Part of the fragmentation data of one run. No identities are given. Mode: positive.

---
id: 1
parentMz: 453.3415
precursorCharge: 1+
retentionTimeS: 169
mzs: [227.1757,100.1121,209.1650,228.1789,210.1687,101.1155]
intensities: [999,378,226,161,35,26]

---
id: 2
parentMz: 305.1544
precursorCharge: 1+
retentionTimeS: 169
mzs: [305.1561,288.1622,271.0815,287.1377,287.1009,122.0603,273.1236,288.1269,288.0884,225.0759,261.1231,143.0859,124.0759,289.1201,83.0491,274.1451,99.0442,173.0963,218.1187,245.1299,175.0748]
intensities: [999,18,15,14,14,13,13,12,12,11,10,6,6,6,6,5,5,5,5,5,5]

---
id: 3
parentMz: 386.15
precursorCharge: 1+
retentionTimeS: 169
mzs: [351.1083,305.1016,333.0970,323.1133,369.1161,333.1331,287.0914,259.0957,277.1072,368.1401,217.0855,352.1062,351.1447,231.1019,287.1275,245.0808,215.1063,189.0916,177.0908,191.0701,201.0914,111.0441,315.1234,175.0752,147.0804,159.0804,173.0957,324.1104]
intensities: [999,872,676,663,587,461,454,442,428,375,356,339,330,323,318,317,312,298,296,294,289,284,284,283,281,276,272,270]

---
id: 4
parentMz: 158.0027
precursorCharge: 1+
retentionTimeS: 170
mzs: [125.0025,106.9919,97.0076,128.9507,146.9613,135.9454,78.9972,114.0550,153.9559,125.9609,90.9477,88.9685,107.9504,95.0856,114.9715]
intensities: [999,432,403,241,175,115,98,90,82,59,45,41,36,33,24]

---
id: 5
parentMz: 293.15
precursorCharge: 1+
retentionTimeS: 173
mzs: [293.1499,276.1232,275.1388,206.1180,275.1017,276.0872,247.1464,248.1272,230.1173,124.0759,248.0916,249.1243,157.1009,204.1020,230.0819,161.0963,188.1072,159.0804,277.1180,262.1085,187.1115,258.1119,131.0857,232.0981,202.0869,110.0602,107.0857,121.0651]
intensities: [999,247,176,147,95,87,82,81,80,68,62,62,54,52,51,51,47,47,47,46,45,44,44,44,43,43,41,40]

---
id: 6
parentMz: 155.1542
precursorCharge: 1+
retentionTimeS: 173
mzs: [155.1543,97.0648,83.0857,139.0755,113.9637,111.0805,96.0444,112.0462]
intensities: [999,102,30,13,11,7,7,5]

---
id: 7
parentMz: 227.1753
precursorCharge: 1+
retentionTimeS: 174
mzs: [100.1121,227.1755,209.1648,101.1153,210.1682,83.0857]
intensities: [999,400,289,75,53,43]

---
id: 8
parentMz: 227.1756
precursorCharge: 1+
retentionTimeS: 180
mzs: [100.1121,227.1755,209.1649,101.1154,210.1681,83.0857]
intensities: [999,490,310,77,55,39]

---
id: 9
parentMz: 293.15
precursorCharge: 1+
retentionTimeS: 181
mzs: [293.1495,276.1231,275.1385,248.1265,276.0871,275.1021,258.1116,262.1071,230.1166,249.1234,261.1233,248.0905,204.1011,111.0440,230.0817,124.0757,202.0864,109.0648,232.1335,95.0492,234.1125,216.1022,247.1419,159.0804,119.0854,152.0706,131.0854,159.1172]
intensities: [999,405,191,98,88,88,78,77,76,76,69,67,66,61,60,60,54,52,49,48,48,47,47,47,46,45,42,42]

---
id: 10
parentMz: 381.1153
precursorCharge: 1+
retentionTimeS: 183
mzs: [381.1193,364.1406,363.1084,346.1316,317.1041,318.1020,364.0985,365.1266,318.1354,363.1584,335.1169,345.0994,336.1469,243.1002,257.1172,319.1206,347.1104,336.1082,345.1381,271.0971,289.1092,227.1073,143.0857,189.0910,346.0929,299.1278,187.0755,229.1224]
intensities: [999,500,432,346,345,316,315,295,285,281,276,239,223,220,211,208,208,203,201,195,189,186,182,177,174,170,166,165]

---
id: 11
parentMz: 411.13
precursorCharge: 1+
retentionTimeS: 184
mzs: [377.1235,395.1370,393.1170,394.1082,331.1174,359.1112,394.1579,376.0981,375.1078,243.1016,303.1237,313.1068,231.1005,257.1154,365.1259,349.1308,329.1013,213.0917,376.1505,393.1621,348.1116,330.0991,227.1068,267.1013,255.1008,189.0911,347.1144,301.1065]
intensities: [999,795,692,642,637,625,608,508,505,474,426,424,423,419,419,409,406,393,390,385,383,355,348,348,337,324,322,320]

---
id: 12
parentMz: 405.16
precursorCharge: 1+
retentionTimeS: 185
mzs: [286.1029,388.1452,154.0611,95.0493,360.1536,126.0661,325.0915,353.1239,166.0610,109.0648,287.1054,387.1109,164.0696,311.1137,181.0859,307.1165,197.0800,167.0697,371.0949,137.0593,153.0549,165.0916,307.0806,165.0540,196.0710,175.0747,136.0755,151.0757]
intensities: [999,326,283,182,175,173,172,165,152,147,145,141,139,136,133,133,133,132,132,131,127,124,122,119,110,82,81,81]

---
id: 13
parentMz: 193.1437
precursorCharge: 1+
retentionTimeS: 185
mzs: [135.0440,117.0910,176.0707,166.1228,148.0755,107.0492,176.1071,147.0809,105.0698,136.0762,150.0918,170.9731,119.0856,148.1119,91.0542,134.0598,152.0707,120.0809,99.0805,176.1436,133.0647]
intensities: [999,315,128,109,87,59,47,45,42,41,41,36,33,31,28,26,24,24,23,22,21]

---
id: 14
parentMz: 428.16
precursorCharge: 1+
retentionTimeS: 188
mzs: [393.1157,347.1134,375.1069,411.1295,365.1249,301.1062,329.1016,257.1169,394.1172,241.0865,329.1380,287.0915,259.0959,227.1066,285.1120,319.1188,393.1563,127.0389,215.1069,333.0977,375.1463,229.0862,357.0967,147.0802,229.1223,273.1119,231.1012,175.0755]
intensities: [999,818,641,555,554,470,462,354,345,322,318,313,307,301,279,278,271,269,268,260,259,259,255,252,243,238,238,230]

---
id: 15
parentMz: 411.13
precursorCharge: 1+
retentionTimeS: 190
mzs: [377.1243,395.1361,394.1595,331.1183,393.1162,285.1125,313.1064,394.1144,375.1049,376.0980,349.1313,213.0917,359.1131,347.1140,376.1452,348.1106,243.1022,301.1074,189.0911,257.1177,241.0858,287.1277,273.1123,239.1062,173.0963,241.1222,227.1070,287.0912]
intensities: [999,779,641,629,611,537,516,515,505,499,490,474,460,446,430,429,398,385,377,366,362,348,329,328,324,317,310,310]

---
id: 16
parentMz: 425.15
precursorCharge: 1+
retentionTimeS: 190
mzs: [425.1451,408.1266,391.1460,390.1179,407.1414,345.0970,343.1174,409.1057,389.1236,373.1312,391.1028,361.1310,345.1346,227.1066,409.1611,299.1272,362.1286,344.1147,315.1221,301.1068,225.0903,185.0960,327.1229,363.1059,273.1123,253.1219,283.0964,215.1068]
intensities: [999,761,546,504,490,455,449,446,429,428,427,427,386,374,371,333,327,319,310,302,300,298,280,280,277,273,260,259]

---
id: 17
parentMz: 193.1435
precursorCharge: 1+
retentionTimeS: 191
mzs: [135.0440,117.0910,148.0756,176.0701,134.0963,107.0490,118.0944,99.0803,105.0697,176.1064,119.0854,147.0807,136.0758,150.0912,175.0871,166.1227,166.0863,170.9730,133.1012,75.0443]
intensities: [999,660,120,112,83,74,64,64,48,47,44,44,40,39,39,37,31,30,26,24]

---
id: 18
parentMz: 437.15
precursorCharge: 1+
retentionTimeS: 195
mzs: [437.1484,419.1369,420.1262,212.1185,374.1261,391.1415,403.1442,403.1015,402.1196,392.1393,327.1223,373.1306,243.1023,421.1601,111.0440,201.0904,300.1220,420.1777,402.1667,375.1063,405.1271,331.1189,119.0855,332.1155,401.1243,97.0650,151.0759,199.1126]
intensities: [999,522,484,302,271,270,218,213,194,193,191,190,175,171,169,166,150,126,122,118,108,108,104,104,102,101,101,99]

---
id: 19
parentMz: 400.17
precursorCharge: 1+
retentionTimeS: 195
mzs: [365.1235,319.1174,347.1125,383.1358,337.1275,301.1060,273.1119,305.1021,259.0953,329.1011,217.0865,366.1245,173.0961,319.0816,255.1004,231.1008,384.1332,175.0751,247.0968,323.1137,347.1496,159.0802,229.0856,213.0907,227.1065,337.0911,257.1167,201.0903]
intensities: [999,768,664,624,586,362,345,328,320,318,317,306,287,282,264,261,258,257,257,253,242,239,236,232,227,225,224,219]

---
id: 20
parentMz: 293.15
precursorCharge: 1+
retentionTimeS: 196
mzs: [293.1492,276.1231,275.1378,258.1124,230.1182,249.1243,248.1282,261.1225,262.1046,275.1014,124.0759,276.0874,136.0753,234.1124,188.1070,204.1023,231.1488,138.0914,247.1438,187.0750,202.1227,248.0919,159.1167,201.0901,233.1281,173.0964,216.1024,159.0802]
intensities: [999,306,206,144,114,96,92,90,82,81,76,76,75,70,64,63,62,60,59,57,57,55,54,53,53,51,50,50]

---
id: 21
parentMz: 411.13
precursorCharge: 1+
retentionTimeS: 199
mzs: [377.1235,395.1356,331.1176,393.1175,394.1064,347.1123,394.1568,349.1311,359.1123,376.1476,348.1081,375.1050,303.1230,313.1062,257.1166,285.1118,301.1065,376.0971,273.1133,239.1077,243.1028,215.1068,125.0597,231.1021,185.0961,213.0909,329.1008,359.1515]
intensities: [999,854,793,721,633,601,508,488,478,460,455,443,426,399,395,395,391,391,370,358,354,346,333,324,316,316,314,313]

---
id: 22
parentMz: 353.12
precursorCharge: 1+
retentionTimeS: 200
mzs: [336.1083,335.1182,336.1455,289.1087,337.1335,290.1037,308.1136,307.1191,318.1009,335.1585,317.1050,309.1465,318.1356,243.1010,173.0967,201.0906,157.1012,145.1019,261.1100,215.1066,229.0848,290.1391,289.1437,219.1007,247.0943,124.0758,143.0852,203.1064]
intensities: [999,918,865,588,583,552,541,501,462,454,434,429,429,427,411,389,359,355,348,346,346,344,340,332,321,318,317,316]

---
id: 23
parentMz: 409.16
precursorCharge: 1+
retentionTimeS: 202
mzs: [409.1554,392.1351,391.1509,346.1322,393.1154,327.1236,364.1433,374.1281,373.1314,391.1061,243.1004,375.1035,347.1150,329.1397,345.1353,285.1122,213.0909,345.0987,173.0960,299.1277,225.0921,393.1604,159.0802,349.1355,375.1460,227.1074,215.1069,109.0649]
intensities: [999,733,658,474,454,448,415,407,324,320,301,299,293,280,273,273,266,262,261,256,255,251,247,240,240,237,237,235]

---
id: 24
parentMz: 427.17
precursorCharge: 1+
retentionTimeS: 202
mzs: [393.1153,347.1129,375.1041,411.1239,375.1500,365.1215,329.1358,392.1396,329.1018,410.1481,301.1066,257.1164,319.1183,213.0913,347.1495,393.1570,273.1115,283.1330,215.1067,373.1294,364.1436,227.1072,243.1015,357.1350,409.1139,241.0860,285.1118,255.1015]
intensities: [999,627,566,475,440,437,414,406,380,370,367,327,327,318,310,290,273,265,255,254,250,248,247,233,233,233,228,227]

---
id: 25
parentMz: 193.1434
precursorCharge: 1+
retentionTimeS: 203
mzs: [117.0910,135.0440,118.0945,99.0804,176.0701,176.1070,107.0492,148.0756,147.0805,105.0702,119.0855,193.1423,133.0647,135.1016,81.0701,136.0757,97.0647,150.0914,91.0542,170.9737,75.0443,147.1167,123.0805,166.1229,152.0707]
intensities: [999,801,95,93,82,60,49,48,40,39,36,36,31,31,30,30,27,27,26,26,25,24,23,22,21]

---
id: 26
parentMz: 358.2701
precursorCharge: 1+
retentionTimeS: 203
mzs: [358.2703,114.0914,228.1595,245.1859,341.2422,227.1755,340.2596,96.0808,132.1019,209.1649,229.1628,103.0390,342.2470,246.1891,89.0598,322.2488,133.0859,115.0947,87.0442,323.1113,113.1073,115.0755,79.0545,210.1684,277.1069,341.1241,103.0756,305.1012]
intensities: [999,431,384,279,138,136,81,80,78,68,67,56,44,43,40,35,31,25,20,19,19,15,12,12,12,12,11,11]

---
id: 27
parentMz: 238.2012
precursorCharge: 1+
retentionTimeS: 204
mzs: [117.0910,193.1435,194.1467,175.1329,118.0941,147.0806,175.0751,193.0850,151.0756,238.2013,121.0646,222.1132,220.0976,107.0855,133.1010,99.0804,165.0909,135.1011,179.0696,119.0856,123.0801,194.1171,206.0814,163.0751,221.1177,91.0543,178.1225,221.0805]
intensities: [999,875,114,87,76,75,66,65,57,55,54,52,52,47,47,46,46,45,44,44,43,43,43,42,41,40,38,37]

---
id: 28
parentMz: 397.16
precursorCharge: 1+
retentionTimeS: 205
mzs: [380.1352,363.1057,362.1245,381.1132,379.1468,363.1474,315.1232,334.1315,317.1023,243.1009,289.1071,255.1019,287.1279,317.1383,299.1271,273.1122,345.1338,361.1322,345.0961,335.1136,175.0752,227.1070,333.1344,231.1009,271.0965,173.0962,287.0914,269.1173]
intensities: [999,695,598,531,515,512,509,492,492,461,426,416,414,391,384,380,379,373,362,361,349,343,343,340,338,335,329,320]

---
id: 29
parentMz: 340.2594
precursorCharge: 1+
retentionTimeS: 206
mzs: [322.2486,340.2595,209.1649,323.2519,114.0914,96.0808,227.1755,113.1073,210.1681,226.1915,228.1789,115.0947,228.1589]
intensities: [999,887,589,288,284,261,239,129,100,74,38,22,21]

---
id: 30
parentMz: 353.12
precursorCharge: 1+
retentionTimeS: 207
mzs: [336.1089,336.1468,335.1169,289.1086,337.1330,308.1138,290.1036,307.1205,317.1044,201.0903,318.1313,243.1015,215.1068,335.1619,262.1087,318.1039,271.0956,229.1220,189.0909,290.1399,203.1060,273.1130,229.0862,185.0958,173.0963,171.1169,275.0927,319.1199]
intensities: [999,910,844,584,549,522,515,471,459,446,442,437,426,406,402,401,386,361,354,350,350,348,341,338,331,329,314,313]

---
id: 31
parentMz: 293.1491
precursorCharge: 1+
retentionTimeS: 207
mzs: [293.1492,275.1391,276.1227,258.1121,248.1276,261.1229,230.1171,247.1431,124.0758,276.0869,233.1308,216.1021,234.1123,159.1167,187.1113,110.0600,202.1229,138.0913,204.1025,262.1071,119.0857,232.0970,229.1334,173.0958,248.0926,187.0751,229.0869,136.0757]
intensities: [999,596,290,111,109,80,79,73,67,63,60,57,54,50,48,47,46,45,45,44,44,43,43,43,42,41,39,39]

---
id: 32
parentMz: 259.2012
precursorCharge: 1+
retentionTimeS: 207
mzs: [259.2014,242.1750,114.0913,146.1175,129.0909,243.1783,227.1754,115.0947,96.0807,147.1212,97.0648,241.1909,79.0544]
intensities: [999,857,786,475,199,174,72,63,62,47,38,36,29]

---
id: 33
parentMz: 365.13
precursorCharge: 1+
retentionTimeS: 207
mzs: [365.1261,348.1480,347.1152,348.1046,347.1606,301.1078,330.1364,320.1152,349.1359,257.1180,273.1123,227.1066,301.1447,303.1281,330.0978,95.0491,319.1197,189.0909,329.1411,302.1044,187.1116,274.1089,333.1453,201.0914,320.1528,255.1018,213.0910,173.0959]
intensities: [999,501,441,338,298,278,256,217,215,214,214,212,208,205,201,196,194,190,184,181,179,177,173,173,172,171,168,164]

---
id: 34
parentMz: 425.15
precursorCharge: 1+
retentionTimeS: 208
mzs: [407.1375,391.1441,389.1240,391.0943,409.1575,345.1342,408.1240,373.1298,227.1075,362.1259,327.1225,361.1297,299.1279,201.0907,215.1059,299.0915,345.0962,269.1164,390.1233,363.1458,315.1235,343.1190,239.1062,408.1725,317.1395,283.1329,255.1026,301.1063]
intensities: [999,861,814,805,768,767,766,690,679,646,638,590,547,538,529,518,514,496,489,486,473,472,471,469,461,446,423,423]

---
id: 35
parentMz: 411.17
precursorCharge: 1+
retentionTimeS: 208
mzs: [377.1226,395.1355,393.1154,331.1185,359.1117,285.1118,394.1570,394.1149,411.1756,376.1451,347.1127,269.1170,313.1063,273.1112,329.1367,239.1068,185.0961,329.1039,241.1225,257.1176,301.1074,349.1300,375.1041,243.1004,213.0915,259.0956,393.1634,143.0855]
intensities: [999,808,662,660,659,634,595,579,560,553,541,531,475,468,467,459,457,457,449,446,442,431,428,417,414,410,389,386]

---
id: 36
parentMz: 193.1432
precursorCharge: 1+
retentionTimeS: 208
mzs: [135.0440,117.0910,99.0805,118.0943,176.0703,107.0494,91.0539,97.0646,176.1067,105.0700,147.0803,150.0912,170.9733,101.0596,148.0756,119.0853,166.1221,147.1168,193.1415,123.0804,151.0751,149.0595,133.1010,152.0707,141.0908,95.0490,151.0868]
intensities: [999,724,92,75,74,63,55,53,50,48,48,46,46,46,45,44,43,42,40,38,37,35,32,30,28,26,23]

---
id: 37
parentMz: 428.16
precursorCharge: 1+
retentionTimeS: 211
mzs: [393.1152,347.1127,365.1230,375.1044,411.1224,301.1063,329.1019,393.1572,375.1505,319.1186,87.0441,215.1073,287.0909,99.0439,329.1388,89.0599,259.0956,357.1345,333.0956,255.1015,231.1018,217.0861,347.1485,273.1120,394.1174,351.1085,111.0441,201.0907]
intensities: [999,904,842,777,631,535,507,506,504,471,439,423,407,405,398,395,394,384,372,357,353,350,347,345,343,341,332,320]

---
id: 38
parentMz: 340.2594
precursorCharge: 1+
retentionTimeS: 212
mzs: [322.2485,340.2595,209.1648,323.2518,114.0913,96.0807,227.1754,113.1073,210.1680,226.1915,228.1789,115.0947,97.0841]
intensities: [999,859,581,282,273,266,249,134,97,74,40,22,20]

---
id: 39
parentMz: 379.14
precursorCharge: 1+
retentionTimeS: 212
mzs: [379.1416,361.1311,362.1213,315.1239,334.1315,362.1690,269.1177,333.1374,343.1199,316.1201,243.1022,273.1124,255.1012,287.1280,363.1510,255.1371,344.1147,227.1073,301.1120,229.0866,297.1125,363.1125,173.0961,86.0965,347.1211,271.1344,109.0648,213.0910]
intensities: [999,435,386,268,248,238,210,193,189,170,168,161,158,155,155,152,150,148,145,145,140,140,140,139,139,135,133,131]

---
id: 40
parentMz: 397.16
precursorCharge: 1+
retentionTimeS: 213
mzs: [380.1350,362.1261,363.1054,363.1472,381.1133,345.1332,317.1057,215.1069,317.1387,315.1222,379.1461,361.1300,333.1342,334.1308,335.1110,227.1063,213.0916,273.1118,201.0908,271.0971,287.1271,259.0962,289.1068,231.1016,271.1309,229.1216,243.1018,245.1165]
intensities: [999,733,713,711,699,645,623,605,556,522,511,510,497,483,438,419,418,400,396,391,384,375,374,371,371,366,365,363]

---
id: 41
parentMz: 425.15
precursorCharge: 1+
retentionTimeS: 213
mzs: [391.1430,373.1291,345.1337,327.1230,343.1186,361.1300,407.1382,408.1213,299.1277,409.1133,363.1469,389.1250,409.1617,227.1071,408.1790,213.0916,390.1165,285.1122,362.1251,391.1014,253.1225,273.1117,315.1225,215.1072,135.0804,243.1013,283.0954,317.1388]
intensities: [999,626,592,576,550,547,545,524,518,513,505,492,474,439,427,426,415,413,411,410,402,387,386,381,367,360,358,357]

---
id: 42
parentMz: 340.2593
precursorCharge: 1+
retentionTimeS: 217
mzs: [322.2485,340.2596,209.1648,323.2518,114.0913,96.0808,227.1755,113.1073,210.1680,226.1915,228.1790,228.1588,97.0840]
intensities: [999,895,581,298,279,267,262,127,96,70,40,22,22]

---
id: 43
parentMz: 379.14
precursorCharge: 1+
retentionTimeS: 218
mzs: [379.1421,362.1224,361.1321,315.1235,356.8376,333.1375,362.1698,347.1218,227.1065,343.1193,334.1276,255.1021,287.1290,213.0910,316.1203,159.0805,199.1118,225.1276,241.1229,273.1133,185.0961,363.1500,344.1164,215.1065,297.1123,121.0647,319.1261,187.1116]
intensities: [999,436,422,277,268,255,243,211,204,191,174,169,167,163,162,161,160,153,153,152,147,146,143,143,143,140,132,131]

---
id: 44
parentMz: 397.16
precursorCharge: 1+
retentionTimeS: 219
mzs: [380.1342,363.1472,363.1030,379.1447,381.1132,345.1335,315.1228,362.1264,317.1015,334.1311,227.1071,361.1306,299.1273,273.1115,245.1170,243.1002,287.1278,381.1634,201.0912,317.1382,333.1360,215.1067,271.1309,335.1114,352.1397,301.1068,213.0919,259.0960]
intensities: [999,754,742,673,546,535,524,508,503,496,481,469,465,444,443,432,422,411,399,396,387,374,363,362,362,355,346,340]

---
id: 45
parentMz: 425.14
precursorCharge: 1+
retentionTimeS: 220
mzs: [425.1400,391.1429,345.1348,407.1360,408.1234,299.1271,361.1283,373.1299,409.1600,229.1222,362.1269,389.1216,379.2127,243.1004,391.1010,301.1066,363.1478,327.1222,255.1022,317.1380,269.1174,345.0970,287.1277,390.1213,217.0858,285.1123,215.1073,227.1069]
intensities: [999,773,703,605,555,549,522,506,446,437,429,412,399,391,377,366,360,358,348,337,331,330,323,322,317,316,310,309]

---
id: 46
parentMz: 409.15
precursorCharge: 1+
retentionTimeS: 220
mzs: [409.1534,392.1323,391.1452,346.1311,374.1227,345.1341,299.1278,393.1208,375.1046,239.1073,285.1128,364.1405,393.1584,211.1117,329.1397,373.1297,375.1495,215.1071,257.1176,327.1236,347.1488,241.1228,329.1016,345.0979,283.1322,201.0909,357.1345,267.1017]
intensities: [999,573,535,435,329,322,302,279,270,267,267,262,257,255,252,251,250,243,237,232,228,225,224,220,219,214,214,201]

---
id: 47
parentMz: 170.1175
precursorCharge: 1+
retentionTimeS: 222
mzs: [125.0961,107.0856,97.1012,170.1175,83.0857,97.0649,100.1121,111.0805,89.0710,153.0910,135.0804,142.1465,124.1121,79.0544,93.0700,111.0440,139.0752,148.0184,142.1229,81.0700,109.1013,152.1068,130.0080,97.0076,98.0601,86.0602,113.1073,83.0493]
intensities: [999,928,799,647,617,514,501,469,464,368,366,351,336,319,287,240,204,204,198,157,136,135,128,121,119,112,104,102]

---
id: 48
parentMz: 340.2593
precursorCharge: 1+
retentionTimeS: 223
mzs: [322.2486,340.2596,209.1649,323.2519,114.0914,96.0808,227.1755,113.1073,210.1680,226.1915,228.1789]
intensities: [999,858,583,290,271,257,244,126,97,67,42]

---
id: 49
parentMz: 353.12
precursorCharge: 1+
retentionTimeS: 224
mzs: [336.1084,353.1206,335.1162,336.1454,308.1140,173.0964,201.0908,289.1076,337.1315,290.1046,307.1204,318.1357,335.1567,245.1172,215.1060,319.1187,229.1220,273.1122,203.1069,261.1107,247.0953,243.1007,271.1304,262.1092,290.1405,157.1013,227.1068,318.0988]
intensities: [999,835,659,647,531,500,500,473,451,450,426,415,407,407,393,388,384,358,357,351,333,330,329,325,311,309,309,309]

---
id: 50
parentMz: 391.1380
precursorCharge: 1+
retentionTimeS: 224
mzs: [149.0235,391.1430,373.1318,374.1232,150.0264,167.0343,346.1328,339.1086,327.1233,285.1125,345.1344,374.1649,95.0492,328.1196,311.1117,299.1276,239.1075,99.0439,201.0909,105.0699,187.0754,197.0961,133.1013,281.1171,227.1068,373.1719,223.1122,123.0809]
intensities: [999,267,102,99,93,92,77,75,70,64,58,56,54,52,51,43,42,42,42,42,40,40,40,39,39,36,35,26]

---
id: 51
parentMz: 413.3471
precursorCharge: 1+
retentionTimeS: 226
mzs: [340.2598,322.2487,209.1649,341.2630,323.2517,379.1422,361.1289,333.1331,227.1752,315.1221,114.0915,287.1272,96.0809,379.0935,397.1553,273.1119,287.0912,351.1455,331.1175,333.0957,269.1175,215.1075,397.1112,378.1203,257.1162,229.0862,243.1022,361.0905]
intensities: [999,666,241,239,163,145,129,114,111,111,99,92,91,87,84,65,60,58,58,54,51,51,49,48,48,48,47,47]

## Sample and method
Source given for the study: environmental samples
MS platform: Q Exactive
Preparation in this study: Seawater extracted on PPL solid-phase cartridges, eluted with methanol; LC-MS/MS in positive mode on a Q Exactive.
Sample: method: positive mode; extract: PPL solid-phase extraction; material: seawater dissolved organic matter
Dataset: Marine DOM Hawaii K-Bay Survey
